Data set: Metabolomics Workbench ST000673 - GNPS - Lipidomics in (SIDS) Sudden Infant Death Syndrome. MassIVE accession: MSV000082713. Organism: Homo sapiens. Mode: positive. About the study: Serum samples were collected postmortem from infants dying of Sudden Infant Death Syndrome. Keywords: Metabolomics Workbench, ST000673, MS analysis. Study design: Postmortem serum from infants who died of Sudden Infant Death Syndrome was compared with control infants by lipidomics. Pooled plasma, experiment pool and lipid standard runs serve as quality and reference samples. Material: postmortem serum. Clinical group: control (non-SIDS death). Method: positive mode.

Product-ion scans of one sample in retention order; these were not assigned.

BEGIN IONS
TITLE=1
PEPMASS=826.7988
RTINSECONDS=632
609.5677 36
581.5404 206
580.5358 129
579.5330 36
553.5089 999
552.5053 874
551.5024 287
525.4758 212
524.4723 224
523.4680 69
END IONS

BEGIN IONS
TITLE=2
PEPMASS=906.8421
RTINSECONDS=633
889.8020 78
649.5173 165
607.5461 545
606.5429 999
605.5381 651
604.5319 339
603.5307 41
74.0987 137
END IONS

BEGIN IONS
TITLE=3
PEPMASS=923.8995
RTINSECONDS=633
881.7694 54
650.5153 51
626.5269 74
606.5420 59
578.5193 175
577.5151 94
576.5172 53
116.1446 159
89.1163 300
88.1129 999
END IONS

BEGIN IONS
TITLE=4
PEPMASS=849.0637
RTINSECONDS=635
603.5339 238
577.5172 240
575.5019 999
551.5036 538
549.4869 671
547.4641 50
END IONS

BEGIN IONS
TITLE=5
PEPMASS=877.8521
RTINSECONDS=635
860.7766 127
606.5505 77
604.5351 832
603.5314 559
580.5349 547
579.5318 373
578.5186 999
577.5153 722
576.5042 535
575.5013 358
END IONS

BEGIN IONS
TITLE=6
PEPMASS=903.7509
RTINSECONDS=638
886.7910 231
630.5517 129
629.5480 55
606.5507 614
605.5486 351
604.5345 999
603.5319 646
602.5200 692
601.5169 413
578.5206 62
END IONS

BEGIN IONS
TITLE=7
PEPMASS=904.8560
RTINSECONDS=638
887.7955 220
631.5565 107
630.5509 71
607.5553 474
606.5518 414
605.5404 999
604.5365 821
603.5262 751
602.5206 483
601.5168 148
END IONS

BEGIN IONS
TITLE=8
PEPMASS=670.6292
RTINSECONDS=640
670.6298 942
653.5861 44
373.3657 289
372.3610 816
371.3584 999
370.3535 632
369.3481 147
234.2313 32
161.1317 36
END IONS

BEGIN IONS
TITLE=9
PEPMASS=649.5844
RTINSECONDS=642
649.5909 999
562.3982 141
415.3758 17
375.3370 20
373.3064 28
369.3474 184
361.3103 121
203.1828 22
135.1152 18
88.1130 16
END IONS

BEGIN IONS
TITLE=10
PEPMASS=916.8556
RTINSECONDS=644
899.8038 148
643.5621 62
629.5484 143
619.5638 485
617.5488 999
615.5319 264
603.5331 495
601.5170 295
591.5325 107
589.5177 70
END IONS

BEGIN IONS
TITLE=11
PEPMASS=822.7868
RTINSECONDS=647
822.7811 850
805.7598 206
577.5300 261
563.5337 337
551.5389 95
549.5217 748
537.5203 227
535.5076 77
523.5055 999
END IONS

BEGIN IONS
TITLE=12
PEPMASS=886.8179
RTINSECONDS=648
886.8105 999
869.7911 267
613.5517 70
601.5161 103
599.5011 51
591.5685 181
589.5541 471
587.5381 446
585.5209 65
563.5383 90
END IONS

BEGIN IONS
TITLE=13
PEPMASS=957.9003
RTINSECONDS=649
940.8374 378
660.5979 516
659.5944 220
658.5818 999
657.5781 469
630.5510 126
604.5363 286
603.5322 168
602.5195 405
601.5162 221
END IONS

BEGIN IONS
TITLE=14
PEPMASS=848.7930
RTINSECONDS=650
848.7808 999
603.5287 94
589.5503 110
577.5211 96
575.5205 495
563.5305 125
561.5228 110
551.5367 484
549.5193 296
549.4853 101
END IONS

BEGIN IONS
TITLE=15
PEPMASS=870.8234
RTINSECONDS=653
870.8135 999
783.5917 7
783.5659 19
583.5453 157
582.5400 231
581.5369 155
580.5387 68
579.5363 38
575.5066 9
END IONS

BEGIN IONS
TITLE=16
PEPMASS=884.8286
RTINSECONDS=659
884.8350 999
611.5739 99
610.5761 125
609.5723 100
608.5574 30
583.5443 167
582.5424 242
581.5377 217
580.5357 81
553.5115 22
END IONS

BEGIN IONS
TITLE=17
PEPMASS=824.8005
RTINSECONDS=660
824.7952 572
807.7748 141
607.5762 35
579.5568 115
565.5510 136
565.5108 67
551.5315 999
537.5219 279
537.4834 42
523.5054 186
END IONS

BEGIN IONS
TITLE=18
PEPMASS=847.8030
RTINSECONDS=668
847.8037 849
760.5800 226
605.5466 45
591.5696 494
577.5164 106
565.5531 999
563.5374 233
550.4863 35
END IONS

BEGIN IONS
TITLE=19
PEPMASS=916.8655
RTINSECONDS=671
916.8572 999
899.8406 170
645.6126 59
643.6003 153
619.6005 430
617.5842 491
615.5698 87
601.5196 74
593.5849 36
591.5688 41
END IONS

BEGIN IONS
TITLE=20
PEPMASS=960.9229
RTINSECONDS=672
943.8695 76
687.6282 393
663.6283 60
661.6110 999
659.5967 280
633.5799 72
631.5654 62
605.5494 163
603.5340 387
577.5182 370
END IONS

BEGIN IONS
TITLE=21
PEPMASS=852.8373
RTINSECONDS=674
835.8062 173
635.6294 62
607.5878 54
593.5696 119
579.5648 999
578.5200 39
565.5516 690
551.5350 687
END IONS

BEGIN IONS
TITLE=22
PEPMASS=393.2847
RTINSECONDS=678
315.9296 120
297.9181 90
281.1703 130
280.1564 89
263.1550 65
168.0353 113
167.0369 78
151.0274 637
150.0272 999
149.0236 891
END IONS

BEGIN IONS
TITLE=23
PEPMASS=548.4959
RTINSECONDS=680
548.5005 990
531.4753 164
531.4565 58
531.4144 50
475.4141 999
419.3497 868
167.0695 207
163.1139 58
149.0603 402
107.0494 169
END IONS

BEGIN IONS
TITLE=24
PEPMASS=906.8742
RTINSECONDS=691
906.8713 999
889.8644 133
661.6408 70
635.6326 79
633.6177 544
607.6038 771
605.5911 99
605.5522 198
577.5237 137
549.4905 67
END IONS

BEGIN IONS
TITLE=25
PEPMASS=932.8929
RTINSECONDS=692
932.8952 999
915.8723 67
897.9368 38
661.6467 76
659.6299 400
635.6318 351
633.6141 581
631.5964 59
603.5323 87
575.5066 103
END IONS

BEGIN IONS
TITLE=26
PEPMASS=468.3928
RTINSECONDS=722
468.3889 999
451.3609 159
283.1751 642
177.1115 68
133.0862 116
89.0611 72
END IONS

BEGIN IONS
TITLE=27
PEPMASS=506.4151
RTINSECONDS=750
506.4211 334
116.1437 999
88.1131 152
END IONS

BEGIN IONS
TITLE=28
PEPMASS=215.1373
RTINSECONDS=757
198.1319 56
174.0075 86
173.1278 364
156.0799 44
154.9767 852
131.9614 189
131.0817 156
113.9510 999
89.0368 47
69.9638 76
END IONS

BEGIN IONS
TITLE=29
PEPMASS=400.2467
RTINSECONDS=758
400.2488 574
383.2789 75
383.2223 31
382.3201 36
271.1515 55
88.1135 999
74.0981 31
END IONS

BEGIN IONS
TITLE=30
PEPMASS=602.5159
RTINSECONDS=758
602.5132 999
585.5715 34
585.4323 40
542.8541 29
537.2402 39
525.1978 45
417.2626 94
416.2518 68
88.1133 719
88.0771 34
END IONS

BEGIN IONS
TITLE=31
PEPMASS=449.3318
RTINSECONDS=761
88.1128 56
59.0633 999
END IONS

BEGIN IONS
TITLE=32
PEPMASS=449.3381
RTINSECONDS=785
449.3401 999
407.1852 15
366.2187 15
350.3445 12
102.1293 15
88.1113 20
59.0633 390
END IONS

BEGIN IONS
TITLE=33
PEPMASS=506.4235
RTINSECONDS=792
506.4210 326
116.1437 999
88.1134 176
END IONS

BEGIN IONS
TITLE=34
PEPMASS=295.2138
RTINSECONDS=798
295.2129 999
278.1817 178
277.2122 99
253.1626 192
222.1232 130
221.1188 91
212.1385 167
204.1110 175
162.0990 244
161.0950 163
END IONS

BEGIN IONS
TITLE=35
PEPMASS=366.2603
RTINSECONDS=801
366.2628 277
349.2532 33
331.2556 63
279.0930 999
223.1084 48
201.0460 96
88.1134 762
END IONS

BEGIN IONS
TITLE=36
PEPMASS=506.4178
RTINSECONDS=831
506.4184 410
116.1438 999
88.1137 203
END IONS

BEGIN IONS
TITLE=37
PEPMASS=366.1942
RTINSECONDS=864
366.1977 331
331.2505 42
279.0927 999
223.1076 39
201.0448 108
88.1131 587
END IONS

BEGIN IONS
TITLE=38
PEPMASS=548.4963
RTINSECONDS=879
548.5019 916
531.4762 154
475.4141 999
419.3505 834
219.1733 37
205.1223 31
167.0691 177
163.1107 43
149.0599 399
107.0496 176
END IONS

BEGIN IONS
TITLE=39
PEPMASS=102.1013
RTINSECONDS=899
74.0988 682
72.0832 201
60.0843 396
60.0480 879
58.0688 999
57.0732 34
END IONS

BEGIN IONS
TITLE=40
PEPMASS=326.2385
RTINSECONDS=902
309.2269 405
309.1504 57
284.1670 72
266.9886 58
265.9888 115
239.1418 61
225.1552 54
181.0138 104
102.1302 54
88.1137 999
END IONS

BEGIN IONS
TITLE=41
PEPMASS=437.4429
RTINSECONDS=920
437.4432 750
420.3413 85
420.3181 390
402.3476 83
396.3040 77
377.2396 128
350.3408 165
350.2174 134
149.0220 101
88.1138 999
END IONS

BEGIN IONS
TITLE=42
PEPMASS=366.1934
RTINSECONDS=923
366.1981 321
331.2544 46
324.1915 30
282.1831 37
279.0927 999
223.1067 45
201.0455 107
88.1135 609
END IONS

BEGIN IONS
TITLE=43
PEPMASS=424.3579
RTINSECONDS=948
424.3626 999
407.3354 400
239.1482 889
177.1112 41
133.0859 174
89.0615 108
88.1135 43
END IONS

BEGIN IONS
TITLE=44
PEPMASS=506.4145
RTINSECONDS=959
506.4214 507
116.1436 999
88.1135 242
END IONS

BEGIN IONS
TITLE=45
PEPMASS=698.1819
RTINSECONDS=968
698.1774 560
656.1662 87
638.1562 999
594.1657 186
521.1384 112
END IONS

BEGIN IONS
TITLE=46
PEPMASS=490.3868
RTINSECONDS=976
490.3871 999
473.3445 17
473.2978 34
455.3413 60
391.2839 27
102.1300 19
100.1135 532
88.1133 73
83.0868 39
END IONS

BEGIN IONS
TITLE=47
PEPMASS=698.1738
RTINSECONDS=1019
698.1779 558
656.1694 94
638.1558 999
594.1669 182
521.1392 121
END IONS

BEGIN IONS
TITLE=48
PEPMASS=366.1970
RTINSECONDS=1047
366.1973 338
331.2571 52
279.0927 999
223.1083 33
201.0455 108
88.1130 577
END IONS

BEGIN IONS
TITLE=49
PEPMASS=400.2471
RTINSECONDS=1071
400.2488 682
383.2837 116
383.2656 83
341.0879 62
119.0897 69
88.1137 999
88.0771 75
74.0981 119
END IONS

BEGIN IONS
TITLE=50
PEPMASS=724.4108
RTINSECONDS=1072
724.4095 999
683.2428 140
664.1750 20
664.1404 10
636.1870 29
617.1745 114
423.2885 16
364.2480 29
88.1141 168
59.0654 12
END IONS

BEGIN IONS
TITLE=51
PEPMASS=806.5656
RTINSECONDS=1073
806.5621 999
747.4911 43
743.4598 7
721.4551 28
533.7481 6
184.0734 121
END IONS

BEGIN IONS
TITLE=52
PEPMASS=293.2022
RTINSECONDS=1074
276.2008 137
258.1760 138
237.1103 224
210.1541 134
210.1252 196
209.0721 109
191.0913 85
168.1118 96
102.1288 999
88.1135 367
END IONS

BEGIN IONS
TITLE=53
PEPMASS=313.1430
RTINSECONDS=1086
313.1430 605
296.1965 48
239.0672 97
205.0839 309
149.0225 999
91.0555 651
END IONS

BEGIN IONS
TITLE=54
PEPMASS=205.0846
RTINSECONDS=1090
205.0810 999
188.1440 252
188.0996 799
187.9876 504
169.9645 819
145.0541 517
133.0737 265
127.9540 668
118.0844 483
84.9989 382
END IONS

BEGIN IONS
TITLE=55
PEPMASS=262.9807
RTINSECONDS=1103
262.9814 999
203.1127 181
203.0757 314
203.0408 186
180.9790 111
143.0555 296
143.0203 454
104.9932 453
101.0102 302
82.9991 178
END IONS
